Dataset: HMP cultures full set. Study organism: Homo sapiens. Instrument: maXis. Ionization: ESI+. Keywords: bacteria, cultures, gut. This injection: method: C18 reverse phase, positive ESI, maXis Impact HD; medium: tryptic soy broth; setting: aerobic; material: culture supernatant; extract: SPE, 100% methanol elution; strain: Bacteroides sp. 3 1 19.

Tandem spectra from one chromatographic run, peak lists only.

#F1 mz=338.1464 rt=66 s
<pre>
245.076=78%
235.094=28%
217.078=43%
199.070=45%
181.057=21%
157.094=30%
148.056=93%
130.045=72%
102.048=91%
84.036=100%
</pre>

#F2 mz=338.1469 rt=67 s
<pre>
245.077=95%
227.066=37%
217.078=34%
199.070=45%
180.074=36%
157.093=32%
148.056=96%
130.044=85%
102.048=77%
84.037=100%
</pre>

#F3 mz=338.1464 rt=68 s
<pre>
245.076=57%
227.063=22%
217.079=28%
199.067=25%
181.058=36%
148.056=69%
130.044=46%
102.048=68%
86.089=25%
84.037=100%
</pre>

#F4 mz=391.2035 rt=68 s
<pre>
391.201=52%
373.195=31%
355.187=50%
249.171=32%
245.130=39%
244.128=100%
234.122=25%
230.139=43%
217.134=27%
120.075=32%
</pre>

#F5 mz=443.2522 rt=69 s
<pre>
247.127=4%
244.126=4%
232.098=6%
231.096=100%
230.112=4%
213.156=6%
213.120=7%
185.164=10%
169.129=4%
86.088=12%
</pre>

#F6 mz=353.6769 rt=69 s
<pre>
260.196=44%
245.076=14%
203.083=24%
175.087=75%
147.108=40%
130.080=14%
129.097=24%
127.081=100%
104.046=15%
86.089=31%
</pre>

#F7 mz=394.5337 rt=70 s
<pre>
376.192=50%
251.149=36%
223.154=48%
213.121=38%
178.131=32%
148.056=100%
130.045=62%
110.065=77%
102.049=60%
84.036=66%
</pre>

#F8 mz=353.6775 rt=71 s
<pre>
281.112=23%
260.195=52%
175.087=89%
147.109=46%
133.057=43%
129.095=24%
127.080=100%
110.066=28%
86.089=46%
84.073=41%
</pre>

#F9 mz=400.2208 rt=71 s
<pre>
270.184=5%
246.148=4%
230.155=13%
229.154=100%
214.124=4%
213.121=5%
172.067=5%
133.055=8%
127.045=12%
86.089=16%
</pre>

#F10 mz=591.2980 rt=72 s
<pre>
591.297=100%
582.291=5%
517.769=4%
474.255=7%
424.720=4%
332.146=28%
251.150=7%
223.154=12%
178.130=6%
110.065=12%
</pre>

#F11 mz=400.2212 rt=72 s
<pre>
269.127=5%
230.158=13%
229.154=100%
213.121=5%
183.144=7%
172.070=8%
133.056=5%
127.045=6%
116.064=5%
86.089=14%
</pre>

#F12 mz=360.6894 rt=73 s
<pre>
360.687=94%
303.155=14%
289.157=25%
156.073=11%
129.098=39%
116.065=100%
110.065=79%
86.089=24%
84.073=30%
84.038=12%
</pre>
